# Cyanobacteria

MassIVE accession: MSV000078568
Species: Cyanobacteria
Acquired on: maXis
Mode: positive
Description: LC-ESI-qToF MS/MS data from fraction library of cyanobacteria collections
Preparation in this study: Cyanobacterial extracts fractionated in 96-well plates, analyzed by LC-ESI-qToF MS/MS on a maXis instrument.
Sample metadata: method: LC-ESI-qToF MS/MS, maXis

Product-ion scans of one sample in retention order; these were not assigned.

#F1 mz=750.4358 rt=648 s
strong (>30%): 709.3793 710.3842 711.3781
medium (5-30%): 693.3509 712.3840
weak (<5%): 158.9618 166.1263 226.9514 226.9871 231.9618 274.1845 284.2008 350.9408 420.8623 456.8356 480.7560 523.6218 567.4547 631.4178 653.3239 655.3138 694.3533 695.3486 696.3561 708.3013 709.5815 713.3782 747.6121

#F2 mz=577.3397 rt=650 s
strong (>30%): 535.2706 536.2722
medium (5-30%): 435.2522 447.2180 461.2314 506.2269 507.2770 508.2750 537.2748
weak (<5%): 320.8661 433.2007 433.2294 434.1992 434.2394 436.2543 437.2595 448.2202 449.2178 462.2379 463.2444 478.2231 509.2866 517.2593 520.2345 534.2672 549.3176 574.4911 575.4175

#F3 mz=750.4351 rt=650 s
strong (>30%): 709.3809 710.3828 711.3793
medium (5-30%): 693.3549 712.3850 713.3922
weak (<5%): 158.9642 190.0960 226.9470 245.0706 252.8839 266.2024 291.1951 302.1689 312.8098 332.9347 362.9273 614.2875 653.3230 667.1594 682.1043 694.3466 695.3655 696.3696 708.5648 709.2853 709.8920 713.4982

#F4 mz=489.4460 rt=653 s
strong (>30%): 95.0819 149.9680 172.1157 184.8916 191.2090 216.9154 226.9535 242.2869 250.7363 276.9171 278.1440 286.9491 318.8511 354.8972 360.3282 362.9323 383.3531 393.8639 420.0304 420.9691 428.7595 451.7991 471.7960 486.3477 486.5023 487.3536 487.4455 487.8303

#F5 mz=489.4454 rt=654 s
strong (>30%): 106.0678 172.1183 175.0341 200.9487 209.1795 216.1275 216.9166 218.9188 226.9490 240.9194 242.2817 284.9868 312.8203 318.6733 322.2326 351.2134 353.7955 353.9191 357.1616 371.1031 378.8148 404.9732 410.6685 420.7811 442.9362 487.0019 487.3652 487.4917

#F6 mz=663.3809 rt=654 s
strong (>30%): 226.9495 249.1444 333.2362 353.2469 362.9206 535.2707 575.3038 576.3080 577.3144 578.3234 596.4966 661.5491
medium (5-30%): 158.9620 252.8727 285.1816 353.2085 355.2633 388.8383 461.2252 517.2629 533.2485 536.2682 537.2707 562.3134 579.3051 595.4972 612.3060 622.3307

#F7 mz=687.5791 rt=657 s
strong (>30%): 248.1761 249.1464 289.1753 359.2555 360.2627 361.2707 529.4508 641.5430 642.5510 685.4332
medium (5-30%): 151.0742 167.0643 175.1111 227.1434 235.1620 250.1459 261.1853 318.2442 331.2628 341.2408 351.2823 511.3576 529.4868 575.4535 576.4900 622.4789 644.5651 685.5109

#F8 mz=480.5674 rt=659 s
strong (>30%): 107.9725 109.1004 175.9518 184.8991 189.1588 207.1637 228.2246 228.2606 242.2901 254.2840 255.2889 256.3075 268.2914 277.1292 301.2495 310.3507 329.1868 392.0334 425.2638 435.4179 441.3056 449.9510 464.5269

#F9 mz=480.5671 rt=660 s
strong (>30%): 110.1298 186.0918 189.1615 200.9488 226.9505 230.2768 254.2923 256.3075 257.2693 258.9206 265.7416 280.0226 285.2995 286.3156 297.8427 313.3170 323.1838 347.2265 411.2740 413.2501 422.7924 429.1223 435.4253 440.8362 450.4450 477.3415 477.4023 478.2937

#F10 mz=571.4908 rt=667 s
strong (>30%): 343.3464 569.5901
medium (5-30%): 93.9434 105.0992 159.0023 162.9828 184.9334 192.9913 196.8487 202.7913 205.2193 227.0083 266.2292 295.2700 295.2939 303.3107 313.3383 343.3031 344.3492 465.6604 520.4824 524.7017 530.6576 557.0529 558.8396 568.6175 568.7366 569.4916

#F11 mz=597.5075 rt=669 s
strong (>30%): 227.0076 341.3297 497.4041 595.6301 595.6600
medium (5-30%): 89.1142 94.9279 98.1175 159.0038 184.9332 251.2678 254.9763 269.0294 284.3417 301.2616 311.6805 319.9616 341.4169 342.3292 359.1904 363.0177 368.3516 494.6981 498.4064 533.6530 553.4827 553.5202 565.4557

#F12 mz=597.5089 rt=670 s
strong (>30%): 227.0092 341.3322 595.6544
medium (5-30%): 107.1104 147.1121 185.9413 261.2858 277.2781 283.3319 295.0186 295.8168 301.2921 304.3128 318.2917 339.3178 363.0160 364.0313 367.3535 368.3687 431.0218 484.4312 497.3994 497.7127 498.4054 536.4473 553.4844 563.5161 592.6458

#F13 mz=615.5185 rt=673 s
strong (>30%): 125.0796 159.1763 208.2023 227.0121 237.2107 248.2361 249.2120 249.2370 250.2120 251.2156 289.2478 312.0198 318.3205 336.3109 339.3586 359.3532 360.3544 361.3603 363.0109 367.3683 403.3953 545.1489 577.5537 578.5771 601.6047 612.6091 612.6633 613.6706

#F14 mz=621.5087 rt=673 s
strong (>30%): 341.3346 343.3511 367.3558
medium (5-30%): 135.1200 135.1524 156.0774 159.0020 175.1576 222.2143 248.2419 249.2102 249.2519 277.9086 278.2904 321.9569 339.3182 342.3366 344.3447 361.3625 368.3658 369.3611 420.2105 420.9891 554.6071 577.5554 618.6680 619.6208 619.6891

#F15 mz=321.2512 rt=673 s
strong (>30%): 135.1547 184.9365 185.0452 187.1361 219.2716 238.2561 253.1122 274.3232 278.2904 319.2314 319.2994

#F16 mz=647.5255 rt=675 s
strong (>30%): 107.1407 142.0377 145.1797 227.0688 293.3627 305.3385 327.3974 342.9319 363.1121 443.1023 578.7712 644.8728 645.7730 645.8102 645.8626
medium (5-30%): 159.0437 189.2162 243.0458 291.2524 299.3534 357.4213 392.4306 452.2997 495.8249 593.7283 604.1644 604.5217 644.6934

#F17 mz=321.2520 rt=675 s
strong (>30%): 52.9002 134.8656 234.2473 279.3293 282.3486 301.3338 317.3730 319.3195 319.3729

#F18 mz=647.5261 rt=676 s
strong (>30%): 159.0415 227.0699 327.4017 341.4199 645.8472
medium (5-30%): 121.1614 171.2082 173.2192 175.0088 193.2237 198.2202 199.2501 263.0267 263.3303 309.3545 328.4055 363.1103 367.4142 379.1000 391.4359 411.3129 430.4669 448.1498 509.4087 547.7579 603.8147 628.7218 645.7692

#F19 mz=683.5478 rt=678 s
strong (>30%): 248.3003 249.2744 596.7474
medium (5-30%): 159.0454 207.1987 237.2652 250.1289 250.2746 289.3354 341.4173 359.4450 360.4472 527.6826 529.7338 568.7557 569.7410 575.7513 597.7535 598.7632 641.8857 642.8768 680.9103 681.8718
weak (<5%): 83.8664 208.2437 262.2784 377.4591 539.6564

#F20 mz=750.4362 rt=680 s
strong (>30%): 709.7471 710.7471 711.7490
medium (5-30%): 159.0458 165.2130 227.0677 519.5914 563.6578 694.7294 712.7538 713.7658 747.9706
weak (<5%): 133.1688 165.0288 249.1096 276.3417 321.0175 345.2941 380.1279 399.4725 431.1353 519.6732 656.6695 686.6815 693.7128 696.7081 703.2181 747.2292

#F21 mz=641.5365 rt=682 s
strong (>30%): 571.7619 639.8215
medium (5-30%): 107.0044 113.1531 133.1712 145.1768 175.1301 227.0749 228.2645 230.2086 231.1793 232.2203 263.3047 293.8018 296.7884 301.3294 331.0719 357.4219 359.4394 360.4376 375.1376 477.4667 496.7991 572.0313 595.5615 608.6973 638.9625 639.7562

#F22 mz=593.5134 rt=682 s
strong (>30%): 177.7958 253.0074 315.3544 342.4259 363.1054 367.4502 393.1436 591.7981
medium (5-30%): 157.0712 184.9855 227.0689 251.0617 253.9975 273.3253 313.3840 316.3591 341.4156 390.0510 493.6757 497.5288 509.2429 533.7501 538.8572 545.8127 576.8648 590.7899 590.8291 591.6647

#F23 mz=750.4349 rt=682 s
strong (>30%): 709.7495 710.7524 711.7520
medium (5-30%): 72.9283 107.9911 159.0428 194.1714 227.0681 307.0898 363.1142 415.5049 431.1426 444.1259 482.3731 494.8575 567.1849 614.8475 615.8253 616.4108 670.6514 693.6984 694.7057 712.0202 712.7542 713.7366 747.2389 747.9471
weak (<5%): 201.2364

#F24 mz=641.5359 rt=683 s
strong (>30%): 639.8260
medium (5-30%): 173.1099 193.2210 207.2135 209.2273 225.2755 227.0667 273.3187 280.3507 316.3571 359.4425 383.4672 391.4659 431.1379 440.4582 489.5793 505.7893 505.9864 560.0434 571.7610 593.9495 603.7269 604.7625 606.7047 612.1156 630.7704 638.7552 638.8383

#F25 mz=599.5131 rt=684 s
strong (>30%): 597.7935
medium (5-30%): 138.0207 159.0421 227.0685 244.0734 247.2875 257.2828 324.3829 339.4035 340.4127 341.4135 355.6625 363.1137 367.4338 368.4506 431.1583 492.8091 499.1535 529.7790 551.5764 559.7984 569.7337 588.8224 589.0399 595.9306 596.8098 597.7076 597.9214

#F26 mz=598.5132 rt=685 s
strong (>30%): 159.0466 227.0691 363.1131 367.4504 595.8096 596.8018
medium (5-30%): 235.2718 237.2639 294.1094 295.0920 313.3738 315.3823 339.4043 341.4199 342.4247 368.4546 431.1393 499.1520 511.7849 514.6578 515.9051 568.7368 568.8225 569.7453 594.7910 595.9719 596.4030 596.9341

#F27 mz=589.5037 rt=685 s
strong (>30%): 148.1933 174.1752 184.9814 201.0587 203.9256 208.2525 249.2710 250.3024 279.3399 282.0471 307.2612 315.3569 321.0216 350.0089 382.3715 389.0447 459.1070 497.5454 535.8732 547.7266 550.8107 562.8179 569.8396 587.7054 587.7262 587.7932 587.8499 587.9492

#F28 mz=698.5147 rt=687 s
strong (>30%): 227.0678 431.1403
medium (5-30%): 146.1886 159.0454 166.1637 215.2718 229.0715 270.2863 273.3289 301.3711 341.3857 344.4258 363.1149 368.9594 425.3487 443.5308 475.1947 484.6674 490.1746 499.1619 567.1810 627.8309 695.3541 695.5378 695.8372 695.9001 695.9343 696.0945

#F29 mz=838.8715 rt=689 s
strong (>30%): 227.0677 431.1370 567.1855 703.2339
medium (5-30%): 102.0489 106.9800 221.2307 228.0771 241.7408 277.2733 289.3218 295.0984 360.4401 363.1112 386.1574 402.1481 443.0788 495.8539 499.1677 502.7909 506.8434 549.7700 635.2176 677.2632 679.8354 704.2250 764.9178 836.1739

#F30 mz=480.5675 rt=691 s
strong (>30%): 59.9786 111.1002 163.1958 244.0619 261.0234 278.2955 383.3735 409.3748 415.2201 438.6984 441.6639 463.7608 478.7497

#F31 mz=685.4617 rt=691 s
strong (>30%): 249.2746 250.2773
medium (5-30%): 156.1201 164.1968 193.1940 223.2460 227.0694 232.2589 237.2670 248.3048 277.2470 277.3199 289.3270 360.4461 389.4314 409.4473 489.6786 517.7315 529.7430 538.2966 596.7526 622.8031 641.8828 643.8989 681.8889 682.8969 683.7581 683.8737

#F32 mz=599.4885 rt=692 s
strong (>30%): 227.0694 513.6557 569.7380 597.7971
medium (5-30%): 156.0181 159.0457 237.7677 242.8877 257.2854 280.2585 295.0874 321.3780 329.4072 342.4236 349.1425 363.1208 428.9419 492.7931 512.7085 533.7567 535.7518 544.6928 568.7448 570.7451 596.7623 596.8143 596.9155 597.9310

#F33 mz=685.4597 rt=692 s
strong (>30%): 249.2746 277.3210
medium (5-30%): 155.1837 159.0440 167.1942 175.1992 208.2509 223.2388 227.0699 236.2980 248.3048 249.3039 250.2768 279.3337 289.3267 331.3702 357.4194 359.4448 360.4446 392.4643 529.7333 641.8902 642.8787 643.9030 681.8852 682.9252 683.7969 683.8883

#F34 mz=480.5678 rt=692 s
strong (>30%): 95.1315 107.0234 161.1347 222.2329 227.0638 300.3533 333.4101 353.0818 365.3975 441.2123 464.7604 469.6962 477.7339 478.3868 478.7091 478.7588 478.9879

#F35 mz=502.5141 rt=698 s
strong (>30%): 184.9868 227.0719 229.0703 301.3309 321.0334 499.6115 500.7758
medium (5-30%): 228.0756 241.2087 253.0102 263.2602 276.1375 299.1156 319.0313 339.3650 345.0179 353.0889 364.1169 389.0420 391.0435 437.1358 437.2149 438.3270 454.4402 457.0710 498.2347 499.4664 500.2186

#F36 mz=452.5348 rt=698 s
strong (>30%): 177.0617 179.0861 183.0562 184.9817 259.1482 363.1097 367.2031 388.3358 413.4775 436.7113

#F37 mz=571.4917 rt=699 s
strong (>30%): 113.1321 152.1504 228.0694 231.1766 294.3637 313.0322 337.1129 341.1310 365.1151 459.4869 459.6704 464.7678 471.6960 499.5815 505.9425 535.2330 540.6307 561.7371 568.7250 569.6033 569.6841 569.7407 569.7864 569.8973
medium (5-30%): 119.1518 433.7164 462.5646

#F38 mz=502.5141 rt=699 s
strong (>30%): 141.1468 184.9805 227.0698 228.0723 277.3228 302.3191 389.0340 421.8171 429.5226 500.6590 500.7761
medium (5-30%): 157.1837 159.0447 199.1747 229.0807 278.1788 283.7784 301.3299 389.3914 422.0466 437.3986 438.3683 497.8477 498.7765 499.6706 500.0444 500.4185 500.7213

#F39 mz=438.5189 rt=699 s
strong (>30%): 103.8668 243.2535 301.1571 301.3308 321.0360 438.5196

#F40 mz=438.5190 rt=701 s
strong (>30%): 185.1335 212.2481 227.0637 301.3357 372.4330 430.4769 433.3648

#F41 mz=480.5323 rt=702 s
strong (>30%): 92.9384 102.1416 140.1508 257.0664 279.3296 331.1312 336.9091 343.7917 387.8853 410.6530 434.2981 437.6777 448.8560 455.6554 457.7997 462.4844 463.4182 478.5742 478.7864 480.5294

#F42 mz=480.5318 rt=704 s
strong (>30%): 133.1694 157.8262 227.0665 255.7275 285.7107 321.6899 326.3305 344.7028 375.1545 380.3510 391.2645 399.2317 403.9473 411.8763 413.2754 438.7070 453.1685 461.9921 469.8215

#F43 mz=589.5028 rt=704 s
strong (>30%): 109.1240 111.8465 184.9873 217.0278 217.2134 243.7231 265.3189 282.0545 315.3548 316.3662 519.7573 556.1609 586.8055 586.8782 587.6323 587.7260 587.8077
medium (5-30%): 155.1813 185.9824 249.2710 285.0549 286.0574 359.4322 378.4315 474.7493 478.6743 501.7253 573.8873

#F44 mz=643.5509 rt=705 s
strong (>30%): 329.3776 641.8445
medium (5-30%): 163.2087 172.1821 235.2115 237.2678 249.3121 261.3242 288.3552 289.3299 301.3300 315.3657 317.3757 330.3831 357.4269 358.4354 365.4473 367.3679 367.4471 393.4376 433.1334 571.7722 577.7935 611.7493 626.2717 640.7811 640.8466 640.8894

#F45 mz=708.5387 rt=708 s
strong (>30%): 495.5255 496.5254 551.6146 663.8004
medium (5-30%): 227.0670 276.3454 277.3241 357.4281 380.1028 383.3338 385.4730 439.4281 440.4329 441.4429 497.5327 552.6156 553.6165 597.8403 607.7018 608.7083 664.8055 665.8071 667.9022 671.7946 705.8509 705.9217 706.8585
weak (<5%): 163.1553

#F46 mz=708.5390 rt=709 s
strong (>30%): 495.5227 496.5239 551.6147 663.7965 664.8040
medium (5-30%): 277.3197 439.4267 440.4306 497.5295 552.6159 553.6234 607.7047 608.7145 665.8047
weak (<5%): 83.8775 329.3756 437.3747 458.6550 609.7172 641.8480 666.8030 687.8249 705.8489 705.8720 705.8839 705.9218 706.8317 706.9380

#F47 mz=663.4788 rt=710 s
strong (>30%): 383.3429 439.4248 495.5225 496.5296 607.7092 661.8858
medium (5-30%): 208.2497 213.2395 217.2319 227.0661 249.2717 251.1788 272.3162 304.8407 307.2368 363.1122 383.4510 393.1480 411.8186 440.4313 551.6122 608.7134 609.6943 631.0014 644.8828 660.7696 661.0101 661.7908

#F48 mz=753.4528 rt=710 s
strong (>30%): 685.7865 686.7953
medium (5-30%): 123.1021 201.2140 231.0585 248.2593 295.3569 304.0105 336.8862 356.3693 405.4360 498.5363 546.5485 637.8712 664.8083 687.7927 687.9089 689.8061 689.9353 709.7440 709.9296 710.7582 711.7525 712.7471 713.7593 717.9193 726.8496 751.8651

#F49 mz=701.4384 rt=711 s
strong (>30%): 159.0427 227.0661 363.1133 431.1357 499.1582
medium (5-30%): 193.1793 228.0718 251.0235 259.2722 279.3419 341.3838 342.3961 343.2438 419.4600 432.1322 479.7614 539.6576 557.6567 567.1775 607.2485 619.8194 635.1900 663.7875 685.7812 698.8534 699.7895 699.9379 701.4451

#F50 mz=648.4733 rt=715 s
strong (>30%): 159.0419 227.0666 290.3313 330.3844 365.4333 367.4490 583.8027 645.7215 645.8775 646.8694
medium (5-30%): 154.1708 165.2083 238.2556 245.2448 259.0103 329.3790 331.3842 349.4136 358.4333 360.4310 366.4339 420.1426 431.1477 448.1281 485.2117 516.2040 535.9290 566.7452

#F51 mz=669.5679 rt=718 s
strong (>30%): 159.0442 193.1824 227.0704 363.1150 391.4547 431.1387 599.8039 665.8588 666.8539 667.8773
medium (5-30%): 135.0672 192.2108 220.2229 228.0705 233.2345 254.2943 341.4229 382.4475 433.1548 499.1632 566.7524 567.1832 597.7682 600.8265 603.8081 605.8116 666.9514 667.7468
